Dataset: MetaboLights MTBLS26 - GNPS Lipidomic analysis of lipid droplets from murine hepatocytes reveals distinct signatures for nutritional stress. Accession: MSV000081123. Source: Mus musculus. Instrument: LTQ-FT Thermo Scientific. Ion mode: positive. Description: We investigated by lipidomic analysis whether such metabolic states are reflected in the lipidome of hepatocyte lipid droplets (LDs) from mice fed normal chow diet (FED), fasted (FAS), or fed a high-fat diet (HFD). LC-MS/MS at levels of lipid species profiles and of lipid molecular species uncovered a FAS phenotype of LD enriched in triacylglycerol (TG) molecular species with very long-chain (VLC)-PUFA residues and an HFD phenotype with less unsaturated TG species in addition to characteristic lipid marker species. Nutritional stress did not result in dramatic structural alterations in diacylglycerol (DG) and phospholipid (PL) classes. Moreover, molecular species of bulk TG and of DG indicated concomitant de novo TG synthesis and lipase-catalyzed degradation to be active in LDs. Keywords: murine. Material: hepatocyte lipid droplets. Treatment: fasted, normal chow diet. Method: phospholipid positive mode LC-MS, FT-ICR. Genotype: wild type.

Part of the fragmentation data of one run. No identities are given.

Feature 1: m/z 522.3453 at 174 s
- Major [above 15% of base peak]: 184.054 185.048 504.273
- Minor [below 15%]: 186.034 461.238

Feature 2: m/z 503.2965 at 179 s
- Major [above 15% of base peak]: 362.246 485.125
- Minor [below 15%]: 361.265 444.171

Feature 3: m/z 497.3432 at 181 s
- Major [above 15% of base peak]: 184.068 479.282
- Minor [below 15%]: 185.052

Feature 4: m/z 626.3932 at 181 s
- Major [above 15% of base peak]: 327.291 353.248 355.278 465.382 566.305 568.354 608.243 609.172
- Minor [below 15%]: 436.953 451.428 479.541 493.257 523.172 536.680 580.178 591.432 606.297 609.768

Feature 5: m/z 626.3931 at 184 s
- Major [above 15% of base peak]: 327.115 465.456 568.237
- Minor [below 15%]: 353.332 355.271 493.594 523.357 549.634 591.412 606.320 608.892 609.424

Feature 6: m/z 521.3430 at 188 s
- Major [above 15% of base peak]: 184.045 503.274
- Minor [below 15%]: 185.043 502.334

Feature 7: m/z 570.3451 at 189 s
- Major [above 15% of base peak]: 184.070 551.305 552.300
- Minor [below 15%]: 185.066 509.195

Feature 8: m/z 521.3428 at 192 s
- Major [above 15% of base peak]: 184.085 502.291 503.311
- Minor [below 15%]: 185.043

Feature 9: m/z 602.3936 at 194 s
- Major [above 15% of base peak]: 544.243 585.364
- Minor [below 15%]: 245.276 263.307 265.324 319.197 339.371 527.522 542.363 545.503 546.590 584.643

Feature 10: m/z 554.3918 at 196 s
- Major [above 15% of base peak]: 170.099 385.179 495.186 495.894 496.454 536.245
- Minor [below 15%]: 257.224 279.226 346.317 435.416 497.364 523.358 526.414 535.500

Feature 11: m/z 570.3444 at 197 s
- Major [above 15% of base peak]: 184.070 551.291 552.297
- Minor [below 15%]: 185.053

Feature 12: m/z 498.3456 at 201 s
- Major [above 15% of base peak]: 184.078 480.290
- Minor [below 15%]: 185.048 186.049 437.171
